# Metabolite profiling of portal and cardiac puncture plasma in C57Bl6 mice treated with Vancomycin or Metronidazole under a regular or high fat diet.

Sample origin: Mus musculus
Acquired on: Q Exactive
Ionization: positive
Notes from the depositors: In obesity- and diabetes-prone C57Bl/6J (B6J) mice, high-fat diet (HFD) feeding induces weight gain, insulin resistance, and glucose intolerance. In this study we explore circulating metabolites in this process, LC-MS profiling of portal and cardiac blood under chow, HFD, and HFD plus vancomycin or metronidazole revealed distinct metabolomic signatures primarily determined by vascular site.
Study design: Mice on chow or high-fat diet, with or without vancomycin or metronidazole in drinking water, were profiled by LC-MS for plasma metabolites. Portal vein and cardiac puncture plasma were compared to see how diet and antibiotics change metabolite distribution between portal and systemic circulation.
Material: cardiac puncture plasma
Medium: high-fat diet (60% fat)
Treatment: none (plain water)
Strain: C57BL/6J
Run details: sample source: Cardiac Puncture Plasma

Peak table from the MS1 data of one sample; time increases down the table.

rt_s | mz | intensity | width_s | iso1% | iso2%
895 | 139.962 | 2.4e5 | 4 | - | -
895 | 138.995 | 1.9e5 | 3 | - | -
896 | 187.998 | 2.7e5 | 8 | - | -
896 | 121.965 | 6.7e5 | 2 | 4 | 72
896 | 224.010 | 2.3e5 | 3 | - | -
897 | 79.021 | 1.9e6 | 4 | - | -
897 | 75.099 | 4.4e5 | 6 | - | -
897 | 186.980 | 2.1e5 | 8 | - | -
899 | 79.021 | 1.8e6 | 3 | - | -
899 | 214.099 | 1.7e5 | 15 | - | -
899 | 126.054 | 2.5e5 | 31 | - | -
905 | 79.021 | 1.7e6 | 4 | - | -
906 | 171.148 | 5.3e5 | 48 | - | -
909 | 163.132 | 7.1e5 | 57 | - | -
914 | 126.054 | 2.4e5 | 3 | - | -
914 | 206.151 | 3.5e5 | 13 | - | -
916 | 79.021 | 1.7e6 | 7 | - | -
916 | 75.100 | 3.5e5 | 2 | - | -
921 | 79.021 | 1.7e6 | 6 | - | -
925 | 167.012 | 6.7e5 | 46 | - | -
927 | 79.021 | 1.6e6 | 1 | - | -
928 | 100.075 | 1.8e5 | 29 | - | -
929 | 126.054 | 2.3e5 | 24 | - | -
930 | 75.099 | 4.1e5 | 4 | - | -
932 | 79.021 | 1.7e6 | 3 | - | -
932 | 125.986 | 7.2e5 | 8 | - | -
932 | 102.127 | 1.9e6 | 10 | - | -
934 | 163.132 | 7.2e5 | 11 | - | -
935 | 125.986 | 5.8e5 | 2 | - | -
942 | 79.021 | 1.7e6 | 6 | - | -
942 | 163.132 | 6.7e5 | 4 | - | -
942 | 167.012 | 6.5e5 | 27 | - | -
945 | 79.021 | 1.5e6 | 1 | - | -
946 | 126.054 | 2.4e5 | 11 | - | -
947 | 102.127 | 1.9e6 | 20 | - | -
952 | 79.021 | 1.6e6 | 7 | - | -
955 | 125.986 | 6.1e5 | 2 | - | -
959 | 79.021 | 1.6e6 | 3 | - | -
